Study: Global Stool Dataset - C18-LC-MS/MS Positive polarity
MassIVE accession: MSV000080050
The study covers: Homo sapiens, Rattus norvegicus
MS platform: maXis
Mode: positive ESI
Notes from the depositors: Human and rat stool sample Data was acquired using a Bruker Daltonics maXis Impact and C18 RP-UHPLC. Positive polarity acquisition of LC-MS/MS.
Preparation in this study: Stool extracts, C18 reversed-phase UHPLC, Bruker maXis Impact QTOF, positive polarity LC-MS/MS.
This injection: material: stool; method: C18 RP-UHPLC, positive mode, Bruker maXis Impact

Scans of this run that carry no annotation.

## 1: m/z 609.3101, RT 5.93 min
|mass|I|
|-----|-----|
|180.0962|100|
|303.1609|33|
|181.0984|12|
|304.1630|8|
|124.0717|7|
|484.2306|4|
|182.0753|3|

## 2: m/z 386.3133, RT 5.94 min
|mass|I|
|-----|-----|
|386.3132|100|
|216.1898|26|
|180.0939|13|
|260.1197|10|
|126.0876|9|
|131.0810|8|
|187.0559|8|
|121.0660|7|
|217.1940|6|
|198.1823|6|

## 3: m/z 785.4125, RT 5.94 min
|mass|I|
|-----|-----|
|227.1681|100|
|326.2331|59|
|199.1738|54|
|425.2993|19|
|136.0707|14|
|228.1696|13|
|489.2899|13|
|199.1364|13|
|327.2354|12|
|263.1289|9|

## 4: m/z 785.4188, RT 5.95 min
|mass|I|
|-----|-----|
|227.1681|100|
|199.1748|50|
|326.2348|42|
|228.1716|16|
|180.0963|14|
|171.1445|14|
|136.0720|13|
|425.3011|12|
|199.1394|11|
|327.2361|10|

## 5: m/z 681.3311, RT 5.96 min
|mass|I|
|-----|-----|
|681.3300|100|
|649.3038|24|
|180.0963|23|
|345.1334|23|
|325.1443|14|
|439.1761|14|
|650.3122|12|
|347.1453|10|
|632.3008|9|
|631.2956|9|

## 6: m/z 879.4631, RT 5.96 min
|mass|I|
|-----|-----|
|302.1424|100|
|180.0963|29|
|595.3358|24|
|465.1990|20|
|593.3152|16|
|303.1445|16|
|285.1451|13|
|136.0736|13|
|201.1147|12|
|468.2340|9|

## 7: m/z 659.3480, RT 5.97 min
|mass|I|
|-----|-----|
|502.2415|100|
|377.1604|73|
|466.2192|33|
|484.2285|33|
|503.2432|27|
|180.0962|26|
|591.3022|25|
|609.3156|24|
|303.1613|21|
|467.2247|20|

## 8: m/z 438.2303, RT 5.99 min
|mass|I|
|-----|-----|
|130.0624|100|
|291.1646|24|
|131.0658|17|
|126.0891|13|
|166.0831|11|
|180.0959|7|
|292.1679|6|
|168.0987|5|
|309.1735|4|
|263.1756|3|

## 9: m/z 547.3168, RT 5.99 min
|mass|I|
|-----|-----|
|299.1702|100|
|300.1754|78|
|180.0975|27|
|547.3222|24|
|301.1824|22|
|133.0829|19|
|424.2512|16|
|102.0666|16|
|124.0786|14|
|425.2549|14|

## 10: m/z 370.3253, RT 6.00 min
|mass|I|
|-----|-----|
|370.3236|100|
|200.1950|20|
|216.1877|12|
|146.0607|6|
|213.1598|6|
|145.0974|6|
|287.1905|5|
|123.1091|5|
|138.0859|5|
|167.0864|5|

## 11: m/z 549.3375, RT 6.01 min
|mass|I|
|-----|-----|
|300.1792|100|
|299.1714|64|
|549.3365|33|
|301.1838|26|
|425.2612|24|
|424.2553|19|
|426.2658|13|
|302.1890|4|

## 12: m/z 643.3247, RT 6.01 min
|mass|I|
|-----|-----|
|303.1657|100|
|180.0996|90|
|518.2464|37|
|500.2319|36|
|501.2439|29|
|304.1696|26|
|502.2505|25|
|126.0918|23|
|519.2467|20|
|482.2272|20|
